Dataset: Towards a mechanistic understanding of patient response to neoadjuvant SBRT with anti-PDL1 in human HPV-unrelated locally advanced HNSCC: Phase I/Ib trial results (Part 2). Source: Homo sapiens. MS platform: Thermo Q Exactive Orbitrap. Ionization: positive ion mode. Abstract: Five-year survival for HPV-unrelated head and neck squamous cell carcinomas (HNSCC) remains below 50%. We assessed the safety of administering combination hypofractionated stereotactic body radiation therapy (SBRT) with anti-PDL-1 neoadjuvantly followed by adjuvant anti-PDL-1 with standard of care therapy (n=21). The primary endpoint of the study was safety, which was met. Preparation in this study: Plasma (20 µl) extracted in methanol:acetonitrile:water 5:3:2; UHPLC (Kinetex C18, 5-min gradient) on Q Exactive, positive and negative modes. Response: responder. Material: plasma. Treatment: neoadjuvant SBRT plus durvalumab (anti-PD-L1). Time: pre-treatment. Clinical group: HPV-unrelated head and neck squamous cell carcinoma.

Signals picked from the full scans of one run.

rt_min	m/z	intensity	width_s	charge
0.14	234.170	2.4e4	23	-
0.14	200.018	2.4e4	13	-
0.14	138.480	2.1e4	14	-
0.14	70.013	2.4e4	3	-
0.14	153.949	1.7e4	2	-
0.15	156.997	2.6e4	8	-
0.15	121.971	2.4e4	26	-
0.15	129.018	1.8e4	5	-
0.15	176.927	1.7e4	2	-
0.15	198.001	1.6e4	3	-
0.16	151.075	2.0e4	13	-
0.17	195.138	1.9e4	6	-
0.18	260.006	1.7e4	4	-
0.18	172.996	1.6e4	9	-
0.18	270.899	2.0e4	9	-
0.18	436.342	1.9e4	10	-
0.18	159.083	1.8e4	3	-
0.18	172.018	1.8e4	7	-
0.18	278.196	1.7e4	3	-
0.19	129.054	2.3e4	5	-
0.19	209.153	2.3e4	10	-
0.19	115.039	1.7e4	7	-
0.19	289.980	1.6e4	4	-
0.20	101.012	2.4e4	17	-
0.20	164.995	2.1e4	7	-
0.20	176.927	2.0e4	5	-
0.20	137.964	1.8e4	4	-
0.20	145.980	1.8e4	10	-
0.20	70.013	1.8e4	5	-
0.20	110.060	1.7e4	5	-
0.20	271.226	1.6e4	3	-
0.20	155.002	3.0e4	9	-
0.20	80.948	2.7e4	27	-
0.20	201.972	2.4e4	12	-
0.20	126.055	2.3e4	26	-
0.20	166.943	2.2e4	7	-
0.20	125.060	1.9e4	9	-
0.20	165.091	1.9e4	3	-
0.21	118.065	2.1e4	3	-
0.21	184.961	2.0e4	13	-
0.21	181.993	1.9e4	7	-
0.21	371.019	1.9e4	5	-
0.21	121.966	1.8e4	5	-
0.23	156.102	1.8e4	7	-
0.23	129.054	2.6e4	3	-
0.23	211.131	2.2e4	16	-
0.23	84.960	1.9e4	3	-
0.23	87.004	1.9e4	11	-
0.23	197.117	1.6e4	5	-
0.24	230.982	2.6e4	21	-
0.24	192.022	1.6e4	4	-
0.25	125.530	2.2e4	13	-
0.25	87.100	1.9e4	7	-
0.25	173.080	1.7e4	3	-
0.25	199.999	2.6e4	17	-
0.25	189.997	2.3e4	28	-
0.25	203.994	2.2e4	22	-
0.25	252.174	2.1e4	23	-
0.25	126.128	2.0e4	4	-
0.25	135.101	1.8e4	2	-
0.25	159.945	1.6e4	2	-
0.26	223.096	1.8e4	2	-
0.27	110.522	7.6e4	5	-
0.27	199.001	1.9e4	3	-
0.27	137.079	1.7e4	2	-
0.27	172.018	1.7e4	9	-
0.27	122.547	9.9e4	4	-
0.27	253.070	2.5e4	7	-
0.27	85.040	1.5e4	2	-
0.28	195.088	2.3e4	19	-
0.28	166.004	2.1e4	10	-
0.28	270.899	2.0e4	3	-
0.28	241.216	1.8e4	8	-
0.29	347.012	2.3e4	6	-
0.29	181.122	2.2e4	28	-
0.29	182.948	1.7e4	8	-
0.29	187.931	1.7e4	5	-
0.29	163.998	1.6e4	5	-
0.29	121.966	1.5e4	3	-
0.29	112.520	5.8e4	7	-
0.29	91.028	2.9e4	9	-
0.29	189.980	1.9e4	4	-
0.29	205.107	1.9e4	9	-
0.29	271.226	1.8e4	7	-
0.30	164.006	2.1e4	13	-
0.31	86.079	2.2e4	6	-
0.31	129.139	2.0e4	2	-
0.31	196.154	2.0e4	3	-
0.31	173.117	1.6e4	3	-
0.32	116.082	2.0e4	13	-
0.32	116.524	1.9e4	6	-
0.32	159.965	2.2e4	5	-
0.32	118.065	2.0e4	3	-
0.32	174.112	2.0e4	8	-
0.32	159.083	1.9e4	9	-
0.32	129.091	1.6e4	3	-
0.33	156.997	2.9e4	5	-
0.34	224.039	2.6e4	21	-
0.34	200.012	1.6e4	3	-
0.34	201.991	2.3e4	5	-
0.34	322.949	2.2e4	8	-
0.34	87.004	2.2e4	4	-
0.34	176.927	2.0e4	7	-
0.34	165.091	1.9e4	8	-
0.34	197.117	1.8e4	6	-
0.34	326.937	1.8e4	4	-
0.34	84.960	1.8e4	7	-
0.34	164.995	1.8e4	6	-
0.35	129.054	2.2e4	4	-
0.35	159.962	1.7e4	2	-
0.36	243.985	2.2e4	5	-
0.36	157.994	2.9e4	3	-
0.36	72.937	2.0e4	5	-
0.36	307.889	2.0e4	3	-
0.36	85.040	1.6e4	3	-
0.37	171.138	2.0e4	5	-
0.37	187.984	1.7e4	7	-
0.37	173.030	1.6e4	5	-
0.37	227.200	2.3e4	20	-
0.37	111.080	1.8e4	4	-
0.38	166.004	2.2e4	4	-
0.38	147.076	1.9e4	5	-
0.38	436.341	1.9e4	7	-
0.38	199.001	1.8e4	3	-
0.38	133.927	1.7e4	5	-
0.38	129.139	1.7e4	3	-
0.38	234.133	1.6e4	4	-
0.39	112.520	5.7e4	3	-
0.39	217.959	1.8e4	4	-
0.39	179.106	1.7e4	5	-
0.40	129.054	2.2e4	5	-
0.40	135.080	1.9e4	3	-
0.40	110.060	1.8e4	4	-
0.40	160.097	1.8e4	4	-
0.41	97.040	2.3e4	30	-
0.41	101.011	2.2e4	5	-
0.42	181.993	1.6e4	5	-
0.43	119.957	2.2e4	17	-
0.43	214.988	1.9e4	5	-
0.43	153.139	1.6e4	3	-
0.43	164.006	1.8e4	8	-
0.44	101.011	2.3e4	3	-
0.45	125.529	2.1e4	10	-
0.45	121.966	2.1e4	6	-
0.45	137.964	1.8e4	8	-
0.45	155.002	2.9e4	5	-
0.45	115.954	2.4e4	30	-
0.45	270.899	2.1e4	7	-
0.45	207.985	2.1e4	9	-
0.45	119.014	2.0e4	5	-
0.46	99.014	5.6e4	6	-
0.46	132.035	2.7e4	14	-
0.46	78.999	2.1e4	10	-
0.46	219.966	1.6e4	2	-
0.46	260.006	1.6e4	4	-
0.47	166.943	2.4e4	17	-
0.47	176.927	1.9e4	5	-
0.47	234.170	1.7e4	3	-
0.47	151.937	1.6e4	3	-
0.48	200.991	2.3e4	17	-
0.48	227.200	2.1e4	5	-
0.49	199.001	2.1e4	6	-
0.49	125.060	2.0e4	13	-
0.49	166.004	2.0e4	7	-
0.49	200.012	1.8e4	3	-
0.49	72.937	1.6e4	3	-
0.50	112.520	5.5e4	7	-
0.50	147.076	1.5e4	4	-
0.50	206.988	2.1e4	11	-
0.50	76.076	1.8e4	3	-
0.50	172.018	1.8e4	3	-
0.50	165.091	1.8e4	4	-
0.50	164.995	1.7e4	5	-
0.51	116.082	2.0e4	3	-
0.52	100.112	2.3e4	18	-
0.52	322.949	2.0e4	4	-
0.52	135.117	1.9e4	5	-
0.52	115.039	1.9e4	8	-
0.53	212.021	2.2e4	5	-
0.53	173.030	2.0e4	5	-
0.53	241.216	2.0e4	4	-
0.53	212.003	1.6e4	2	-
0.54	126.091	2.9e4	11	-
0.54	347.012	2.1e4	5	-
0.54	217.959	2.1e4	5	-
0.54	159.965	2.0e4	4	-
0.54	142.097	2.0e4	3	-
0.54	234.170	1.9e4	2	-
0.54	86.079	1.7e4	3	-
0.55	157.097	2.5e4	13	-
0.55	250.147	2.4e4	29	-
0.55	101.012	2.3e4	2	-
0.55	188.997	2.0e4	10	-
0.55	99.014	7.0e4	2	-
0.56	151.950	2.7e5	1	-
0.56	153.948	2.1e5	1	-
0.56	180.950	1.9e5	1	-
0.56	182.947	1.8e5	1	-
0.56	171.959	7.2e4	1	-
0.57	271.916	2.4e5	2	-
0.57	288.938	2.2e5	3	-
0.57	158.981	2.2e5	3	-
0.57	244.946	1.5e5	2	-
0.57	144.992	1.4e5	3	-
0.57	186.027	1.4e5	3	-
0.57	249.945	1.3e5	3	-
0.57	136.062	1.2e5	3	-
0.57	108.067	6.1e4	1	-
0.58	315.941	1.9e5	3	-
0.58	302.003	1.6e5	2	-
0.58	168.025	1.4e5	1	-
0.58	80.988	1.3e5	1	-
0.58	161.014	1.2e5	2	-
0.58	212.978	8.2e4	1	-
0.58	254.986	2.6e5	3	-
0.58	442.877	2.2e5	2	-
0.58	198.010	2.0e5	3	-
0.58	93.024	1.6e5	3	-
0.58	459.858	1.3e5	2	-
0.58	148.027	9.4e4	1	-
0.59	89.545	3.3e5	3	-
0.59	184.030	3.1e5	3	-
0.59	186.019	3.0e5	3	-
0.59	106.029	2.9e5	3	-
0.59	117.990	2.9e5	3	-
0.59	251.929	2.7e5	3	-
0.59	359.895	2.4e5	3	-
0.59	91.527	2.0e5	3	-
0.59	216.018	2.0e5	3	-
0.59	71.529	1.8e5	3	-
0.59	68.982	1.5e5	3	-
0.59	139.527	1.5e5	2	-
0.59	284.985	1.4e5	3	-
0.59	325.019	1.3e5	2	-
0.59	439.931	1.3e5	2	-
0.59	149.016	1.2e5	2	-
0.59	489.853	1.2e5	2	-
0.59	177.051	1.1e5	2	-
0.59	92.040	9.7e4	3	-
0.59	316.914	8.9e4	2	-
0.59	400.922	7.1e4	2	-
0.59	181.028	3.4e5	3	-
0.59	279.924	3.2e5	3	-
0.59	104.523	3.2e5	3	-
0.59	499.881	3.0e5	3	-
0.59	111.549	3.0e5	3	-
0.59	272.961	3.0e5	3	-
0.59	426.928	2.9e5	3	-
0.59	159.024	2.9e5	3	-
0.59	136.008	2.9e5	3	-
0.59	155.505	2.9e5	3	-
0.59	474.833	2.6e5	3	-
0.59	146.499	2.5e5	3	-
0.59	124.544	2.5e5	2	-
0.59	101.053	2.4e5	3	-
0.59	93.015	2.4e5	4	-
0.59	375.873	2.3e5	3	-
0.59	247.912	2.2e5	3	-
0.59	243.959	2.2e5	3	-
0.59	127.003	2.2e5	2	-
0.59	260.924	2.1e5	3	-
0.59	175.003	2.1e5	2	-
0.59	177.007	1.8e5	3	-
0.59	158.049	1.7e5	3	-
0.59	398.426	1.7e5	2	-
0.59	235.952	1.6e5	2	-
0.59	105.021	1.6e5	2	-
0.59	158.012	1.6e5	2	-
0.59	155.013	1.6e5	3	-
0.59	483.904	1.6e5	3	-
0.59	95.542	1.5e5	2	-
0.59	170.041	1.5e5	3	-
0.59	97.032	1.5e5	3	-
0.59	174.991	1.5e5	2	-
0.59	91.504	1.5e5	2	-
0.59	195.061	1.4e5	2	-
0.59	75.032	1.4e5	2	-
0.59	341.931	1.3e5	3	-
0.59	145.017	1.2e5	3	-
0.59	200.937	1.2e5	2	-
0.59	325.459	1.2e5	2	-
0.59	81.016	1.2e5	3	-
0.59	106.023	1.2e5	2	-
0.59	106.963	1.2e5	3	-
0.59	117.022	1.2e5	3	-
0.59	133.976	1.2e5	2	-
0.59	361.892	1.1e5	2	-
0.59	92.043	1.1e5	3	-
0.59	140.015	7.7e4	2	-
0.60	229.938	3.3e5	3	-
0.60	101.528	3.3e5	3	-
0.60	140.002	3.2e5	3	-
0.60	346.908	3.2e5	3	-
0.60	263.925	3.2e5	3	-
0.60	410.950	3.1e5	3	-
0.60	247.948	3.1e5	3	-
0.60	362.885	2.7e5	3	-
0.60	300.963	2.7e5	2	-
0.60	218.983	2.7e5	3	-
0.60	256.984	2.4e5	2	-
0.60	134.992	2.4e5	1	-
0.60	333.447	2.4e5	2	-
0.60	197.041	2.3e5	3	-
0.60	157.170	2.2e5	4	-
0.60	515.859	2.2e5	3	-
0.60	126.983	2.2e5	3	-
0.60	104.532	2.2e5	3	-
0.60	394.973	2.1e5	3	-
0.60	80.988	2.1e5	2	-
0.60	111.537	2.1e5	3	-
0.60	86.993	2.1e5	3	-
0.60	274.914	2.1e5	3	-
0.60	325.952	2.0e5	3	-
0.60	115.028	2.0e5	2	-
0.60	244.085	1.9e5	2	-
0.60	212.032	1.8e5	2	-
0.60	92.024	1.8e5	3	-
0.60	65.011	1.8e5	2	-
0.60	142.071	1.7e5	3	-
0.60	211.478	1.7e5	2	-
0.60	320.923	1.6e5	2	-
0.60	103.532	1.6e5	3	-
0.60	88.953	1.6e5	3	-
0.60	387.935	1.4e5	3	-
0.60	231.934	1.4e5	2	-
0.60	142.035	1.4e5	2	-
0.60	170.009	1.3e5	3	-
0.60	371.957	1.2e5	3	-
0.60	148.515	1.2e5	3	-
0.60	330.931	1.2e5	2	-
0.60	183.098	1.1e5	3	-
0.60	188.023	1.0e5	2	-
0.60	236.921	1.0e5	2	-
0.60	100.529	9.3e4	3	-
0.60	163.028	8.5e4	3	-
0.60	215.087	3.4e5	2	-
0.60	113.035	2.7e5	3	-
0.60	81.014	2.6e5	4	-
0.60	157.028	2.6e5	4	-
0.60	129.102	2.3e5	3	-
0.60	129.139	2.2e5	4	-
0.60	72.081	2.1e5	4	-
0.60	341.436	2.1e5	2	-
0.60	88.528	1.6e5	3	-
0.60	85.515	1.5e5	2	-
0.60	71.011	1.3e5	3	-
0.60	218.910	1.3e5	2	-
0.60	120.032	1.2e5	3	-
0.60	134.012	1.1e5	2	-
0.60	300.024	8.1e4	2	-
0.61	284.938	2.6e5	2	-
0.61	201.072	2.2e5	1	-
0.61	318.937	1.8e5	1	-
0.61	177.996	1.7e5	2	-
0.61	74.975	1.2e5	3	-
0.61	383.005	1.1e5	1	-
0.61	532.860	2.6e5	1	-
0.61	453.889	2.0e5	1	-
0.61	278.892	1.4e5	5	-
0.61	542.821	1.1e5	2	-
0.61	106.992	7.8e4	3	-
0.62	570.828	3.1e5	1	-
0.62	253.047	2.9e5	2	-
0.62	638.815	2.8e5	1	-
0.62	706.802	2.8e5	1	-
0.62	261.961	2.7e5	2	-
0.62	538.876	2.7e5	1	-
0.62	239.031	2.1e5	2	-
0.62	457.008	1.3e5	1	-
0.62	224.927	1.2e5	1	-
0.62	476.906	3.2e5	1	-
0.62	796.781	3.0e5	1	-
0.62	301.141	2.8e5	4	-
0.62	832.820	2.7e5	1	-
0.62	321.034	2.3e5	2	-
0.62	252.882	1.9e5	1	-
0.62	544.894	1.9e5	1	-
0.62	606.864	1.8e5	1	-
0.62	612.881	1.8e5	1	-
0.62	375.006	1.7e5	1	-
0.62	292.914	1.6e5	1	-
0.62	322.867	1.6e5	1	-
0.62	389.021	1.5e5	1	-
0.62	209.947	1.1e5	1	-
0.63	329.009	2.8e5	2	-
0.63	270.977	1.5e5	2	-
0.63	173.078	1.1e5	3	-
0.63	731.801	1.1e5	1	-
0.63	838.838	3.4e5	2	-
0.63	135.003	3.4e5	3	-
0.63	922.799	3.0e5	1	-
0.63	245.048	2.4e5	2	-
0.63	692.832	2.1e5	2	-
0.63	700.817	2.1e5	1	-
0.63	336.015	1.6e5	1	-
0.63	261.022	1.4e5	2	-
0.64	708.806	3.3e5	1	-
0.64	954.747	3.3e5	1	-
0.64	381.024	3.1e5	3	-
0.64	834.747	2.9e5	1	-
